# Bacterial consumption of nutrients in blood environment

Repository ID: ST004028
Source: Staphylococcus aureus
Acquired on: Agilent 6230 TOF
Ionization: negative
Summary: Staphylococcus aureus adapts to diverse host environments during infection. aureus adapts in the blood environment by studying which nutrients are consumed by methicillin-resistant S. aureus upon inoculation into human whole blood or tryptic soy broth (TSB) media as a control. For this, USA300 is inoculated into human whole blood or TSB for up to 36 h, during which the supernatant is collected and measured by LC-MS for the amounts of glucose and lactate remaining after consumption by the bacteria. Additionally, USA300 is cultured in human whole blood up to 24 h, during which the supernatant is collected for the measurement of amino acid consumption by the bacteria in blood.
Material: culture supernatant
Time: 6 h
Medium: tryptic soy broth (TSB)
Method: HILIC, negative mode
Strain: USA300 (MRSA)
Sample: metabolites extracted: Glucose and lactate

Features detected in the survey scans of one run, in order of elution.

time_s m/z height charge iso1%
746 257.818 2.6e4 - -
746 309.086 2.5e4 1 19
746 166.832 2.3e4 1 17
746 387.103 2.2e4 1 19
746 136.863 1.9e4 - -
746 1080.604 1.9e4 1 60
746 163.895 1.6e4 - -
746 207.835 9.9e3 - -
746 153.867 9.7e3 - -
746 199.804 5.6e3 - -
748 83.975 9.1e3 - -
748 182.030 7.5e3 - -
748 1038.002 6.7e3 - -
750 164.945 4.0e4 - -
750 310.150 1.9e4 - -
750 132.951 1.7e4 - -
750 264.144 8.0e3 - -
750 154.913 6.3e3 - -
751 826.404 8.6e3 1 56
751 1021.623 7.3e3 - -
751 429.166 5.7e3 - -
752 502.244 4.2e4 1 26
752 208.933 1.7e4 - -
752 353.008 9.8e3 - -
752 232.932 9.1e3 - -
752 660.300 5.7e3 - -
753 630.344 2.6e4 1 41
753 771.373 1.2e4 - -
753 652.327 1.2e4 - -
753 420.201 5.5e3 - -
754 335.057 3.0e4 1 16
754 155.011 2.8e4 - -
754 357.038 1.6e4 - -
755 413.065 2.3e4 - -
755 491.081 1.8e4 1 19
755 98.957 1.5e4 - -
755 615.187 1.1e4 - -
755 537.172 9.9e3 - -
755 157.009 9.5e3 - -
755 415.061 9.3e3 - -
755 414.996 6.3e3 - -
756 249.962 3.2e4 1 25
756 460.222 2.8e4 1 26
756 263.096 2.5e4 1 18
756 210.966 1.9e4 - -
756 129.975 1.5e4 - -
756 146.965 1.3e4 - -
756 126.954 7.4e3 - -
756 222.901 6.5e3 - -
756 218.962 6.5e3 - -
756 441.053 6.2e3 - -
757 305.077 4.0e4 - -
757 475.190 1.1e4 - -
757 103.975 8.4e3 - -
758 374.068 2.4e4 - -
758 90.134 9.9e3 - -
758 306.925 8.5e3 - -
758 316.946 5.7e3 - -
760 743.329 7.1e3 - -
760 670.357 6.7e3 - -
761 660.807 3.7e4 2 71
761 671.798 2.4e4 2 65
761 682.790 1.5e4 2 65
761 589.279 1.3e4 - -
761 693.779 7.5e3 2 67
761 600.269 6.9e3 2 69
764 291.119 4.2e4 - -
764 444.209 2.6e4 1 28
764 823.390 2.5e4 - -
764 892.397 2.2e4 - -
764 581.304 1.4e4 1 41
764 1158.093 1.3e4 1 41
764 375.064 1.2e4 - -
764 799.376 1.1e4 - -
764 783.382 7.8e3 1 55
764 845.372 7.8e3 - -
764 950.363 5.7e3 - -
765 520.255 4.6e4 1 25
765 515.319 4.6e4 - -
765 629.361 4.3e4 1 34
765 674.324 2.1e4 - -
765 350.144 1.6e4 - -
765 340.115 1.2e4 - -
765 742.444 1.2e4 - -
765 345.151 1.0e4 - -
765 542.240 9.2e3 - -
765 557.293 8.5e3 - -
766 418.131 2.1e4 - -
766 586.392 2.1e4 - -
766 473.308 1.8e4 - -
766 435.244 1.7e4 - -
766 639.298 7.0e3 - -
766 537.300 7.0e3 - -
767 431.217 4.0e4 1 28
767 530.293 3.2e4 - -
767 381.223 2.3e4 - -
767 475.286 2.1e4 - -
767 154.972 1.9e4 - -
767 383.204 1.6e4 1 27
767 409.167 1.5e4 - -
767 422.252 1.5e4 - -
767 511.276 1.5e4 - -
767 417.201 1.3e4 - -
767 531.282 1.1e4 1 40
767 408.236 7.6e3 - -
767 311.167 7.3e3 - -
767 374.240 7.2e3 - -
767 424.247 7.2e3 - -
767 386.276 5.6e3 - -
767 452.260 5.5e3 - -
768 410.216 3.8e4 - -
768 446.191 2.5e4 1 24
768 309.168 2.5e4 - -
768 273.192 2.1e4 - -
768 579.323 1.5e4 1 42
768 204.969 1.5e4 - -
768 628.271 1.3e4 - -
768 606.289 1.1e4 - -
768 644.340 8.7e3 - -
768 389.171 7.4e3 - -
768 380.205 6.7e3 - -
769 550.255 1.2e4 - -
769 593.340 8.3e3 - -
769 544.301 5.7e3 - -
770 170.832 3.2e4 - -
770 168.835 2.1e4 - -
770 344.177 2.1e4 - -
770 170.863 1.3e4 - -
770 528.268 1.2e4 1 32
770 174.828 1.2e4 - -
770 581.288 9.1e3 - -
770 270.954 6.8e3 - -
770 572.322 6.3e3 - -
770 154.911 5.7e3 - -
770 137.001 5.5e3 - -
771 172.830 2.6e4 - -
771 208.933 1.6e4 - -
771 528.271 1.2e4 1 33
771 501.260 6.3e3 - -
772 805.430 2.2e4 1 43
772 434.228 1.1e4 - -
772 111.866 7.1e3 - -
772 758.442 6.8e3 1 56
772 677.371 6.1e3 1 61
772 398.250 5.6e3 - -
773 574.189 1.8e4 1 28
773 754.331 1.0e4 1 43
773 705.232 6.2e3 1 43
774 1037.994 7.1e3 - -
774 388.172 5.9e3 - -
777 757.454 7.3e3 - -
778 399.236 6.5e3 - -
779 485.225 1.5e4 1 27
779 838.454 8.6e3 2 107
779 663.267 6.2e3 - -
780 1011.508 1.9e4 1 67
780 1033.492 1.6e4 - -
780 323.071 7.6e3 - -
783 781.423 1.7e4 1 42
783 1021.652 7.4e3 - -
783 745.447 5.7e3 1 40
784 1038.010 6.0e3 - -
786 757.446 3.4e4 1 37
786 592.274 6.8e3 2 63
786 231.953 6.3e3 - -
786 885.504 6.0e3 1 55
787 198.946 9.1e3 - -
787 242.957 6.5e3 - -
788 168.948 1.6e4 - -
789 196.943 3.0e4 - -
789 246.959 2.6e4 - -
789 90.132 1.1e4 - -
789 152.979 8.0e3 - -
789 622.284 7.6e3 - -
789 298.935 7.3e3 - -
790 324.941 2.8e4 - -
791 236.962 1.2e4 - -
791 222.983 8.6e3 - -
791 254.968 6.0e3 - -
792 212.963 2.1e4 - -
792 214.960 1.7e4 - -
792 198.943 1.0e4 - -
792 291.942 8.8e3 - -
792 137.006 6.6e3 - -
794 210.964 1.8e4 - -
794 270.952 5.8e3 - -
795 292.940 8.6e3 - -
795 359.103 7.1e3 - -
796 144.922 3.2e4 - -
796 274.950 1.7e4 - -
796 154.912 6.9e3 - -
797 265.851 1.1e4 - -
797 136.888 1.1e4 - -
798 132.952 2.2e4 - -
798 215.870 9.9e3 - -
798 174.978 7.3e3 - -
798 272.964 7.2e3 - -
799 246.925 2.7e4 - -
799 357.036 1.3e4 - -
800 374.923 1.8e4 1 22
800 222.904 7.4e3 - -
800 1037.996 6.4e3 - -
800 220.925 6.0e3 - -
801 134.890 3.1e4 - -
801 314.931 6.4e3 - -
803 414.988 7.0e3 - -
804 407.168 6.0e3 - -
805 308.939 1.9e4 1 12
806 280.937 1.4e4 1 17
806 985.461 6.9e3 2 125
807 236.959 1.2e4 - -
809 1050.982 7.4e3 2 134
811 90.142 1.1e4 - -
812 232.934 7.3e3 - -
813 414.980 6.9e3 - -
814 186.916 6.8e3 - -
816 154.903 6.8e3 - -
817 296.975 1.1e4 - -
818 1037.979 5.9e3 - -
819 288.949 6.3e3 - -
820 198.947 6.1e3 - -
821 217.865 6.3e3 - -
823 209.833 1.8e4 - -
825 111.869 9.0e3 - -
826 296.907 1.3e4 - -
827 137.006 6.5e3 - -
828 259.815 3.6e4 1 11
828 153.867 1.0e4 - -
828 155.866 8.5e3 - -
829 258.818 9.6e3 - -
829 145.923 5.7e3 - -
831 210.963 2.2e4 - -
831 232.928 5.7e3 - -
833 90.135 1.1e4 - -
835 253.828 8.0e3 - -
836 63.983 9.7e3 - -
837 174.981 8.8e3 - -
837 204.971 5.5e3 - -
841 230.950 1.6e4 - -
842 163.896 1.1e4 - -
842 298.909 7.0e3 - -
844 162.907 2.1e4 - -
845 154.902 7.5e3 - -
846 315.832 1.5e4 - -
846 354.010 5.6e3 - -
847 364.896 6.0e3 - -
850 246.927 1.5e4 - -
851 414.979 6.4e3 - -
853 176.826 6.9e3 - -
854 1037.996 7.6e3 - -
855 298.905 6.3e3 - -
857 235.033 6.3e3 - -
857 154.898 6.2e3 - -
859 357.025 9.9e3 - -
859 174.981 8.6e3 - -
862 218.958 9.5e3 - -
862 252.983 7.9e3 - -
862 1037.984 6.5e3 - -
863 314.926 5.5e3 - -
864 414.973 7.0e3 - -
865 90.128 1.1e4 - -
865 340.926 8.5e3 - -
866 267.848 7.8e3 - -
867 156.014 6.2e3 - -
867 488.985 6.2e3 - -
869 213.879 6.4e3 - -
870 164.940 1.3e4 - -
870 157.864 6.3e3 - -
872 1037.988 6.8e3 - -
873 298.905 6.9e3 - -
875 236.966 1.0e4 - -
876 111.871 9.2e3 - -
879 298.903 6.6e3 - -
881 116.927 1.2e4 - -
881 212.963 7.5e3 - -
883 1038.000 6.8e3 - -
884 90.137 1.2e4 - -
884 364.900 5.7e3 - -
886 90.131 1.1e4 - -
886 256.821 1.0e4 - -
887 169.833 1.4e4 - -
887 171.831 1.1e4 - -
887 288.860 7.7e3 - -
887 154.893 6.8e3 - -
890 137.003 6.1e3 - -
893 414.971 8.5e3 - -
893 299.837 5.9e3 - -
901 198.960 5.5e3 - -
903 212.965 7.6e3 - -
904 135.970 3.7e4 - -
908 357.015 6.7e3 - -
909 90.134 1.2e4 - -
911 168.835 3.6e4 - -
913 168.948 7.2e3 - -
915 90.138 1.1e4 - -
916 90.132 1.1e4 - -
919 162.907 2.3e4 - -
919 174.827 2.2e4 - -
919 340.927 7.5e3 - -
920 1037.999 6.9e3 - -
921 210.959 2.7e4 - -
921 167.835 1.0e4 - -
921 261.813 6.5e3 - -
921 357.919 6.0e3 - -
922 240.855 1.3e4 - -
922 270.800 6.6e3 - -
923 236.965 9.8e3 - -
923 1021.633 7.8e3 - -
924 197.807 3.9e4 - -
924 166.832 1.5e4 - -
925 187.860 2.7e4 - -
926 358.927 1.6e4 - -
926 175.980 1.6e4 - -
926 1022.787 6.0e3 - -
927 195.810 3.5e4 - -
927 238.858 2.1e4 - -
927 199.804 1.9e4 - -
927 189.857 1.7e4 - -
927 317.830 1.3e4 - -
927 174.982 8.5e3 - -
927 269.130 7.3e3 - -
928 172.830 4.3e4 - -
928 158.845 2.7e4 - -
928 136.862 1.1e4 - -
929 173.830 5.5e3 - -
930 357.023 7.9e3 - -
931 237.977 7.1e3 - -
934 235.032 7.0e3 - -
935 378.918 5.5e3 - -
936 1035.808 7.7e3 - -
936 1037.999 7.1e3 - -
937 129.975 2.5e4 - -
937 212.962 6.9e3 - -
937 222.892 6.0e3 - -
938 286.027 1.0e4 - -
938 103.974 1.0e4 - -
939 154.972 1.2e4 - -
939 153.973 9.6e3 - -
940 298.894 5.9e3 - -
941 90.138 1.2e4 - -
941 198.958 5.7e3 - -
942 111.872 8.8e3 - -
942 137.006 6.5e3 - -
943 164.941 1.6e4 - -
944 298.897 6.3e3 - -
945 154.894 8.4e3 - -
945 124.993 5.7e3 - -
946 308.936 7.8e3 - -
946 168.950 6.2e3 - -
946 414.976 5.9e3 - -
947 272.956 6.0e3 - -
949 222.889 6.0e3 - -
951 348.927 6.0e3 - -
953 236.962 1.2e4 - -
953 346.893 5.7e3 - -
955 296.904 1.1e4 - -
955 272.959 5.6e3 - -
957 358.927 1.5e4 - -
958 314.924 6.5e3 - -
960 357.021 8.7e3 - -
961 298.901 7.0e3 - -
961 253.829 5.9e3 - -
965 192.939 9.1e3 - -
966 342.932 6.0e3 - -
968 270.800 6.2e3 - -
968 317.830 5.8e3 - -
970 348.925 5.8e3 - -
973 154.893 8.6e3 - -
974 357.018 8.1e3 - -
975 212.841 5.6e3 - -
976 212.845 6.1e3 - -
980 346.899 5.7e3 - -
981 1022.795 6.0e3 - -
983 154.889 8.9e3 - -
984 222.880 6.3e3 - -
987 154.895 7.6e3 - -
991 63.984 1.0e4 - -
995 236.959 1.3e4 - -
997 1037.997 7.6e3 - -
997 366.914 5.6e3 - -
1001 137.007 6.2e3 - -
1007 333.079 6.8e3 - -
1010 357.011 7.4e3 - -
1011 154.889 8.4e3 - -
1011 222.877 5.5e3 - -
1013 270.800 6.3e3 - -
1014 366.918 5.9e3 - -
1023 280.831 5.8e3 - -
1023 230.950 5.8e3 - -
1025 164.931 7.1e3 - -
1026 90.131 1.1e4 - -
1026 357.016 7.8e3 - -
1026 212.843 6.2e3 - -
1029 237.953 7.8e3 - -
1029 103.973 7.0e3 - -
1031 90.136 1.2e4 - -
1034 154.889 8.4e3 - -
1040 222.878 6.4e3 - -
1043 357.010 7.8e3 - -
1044 240.954 9.6e3 - -
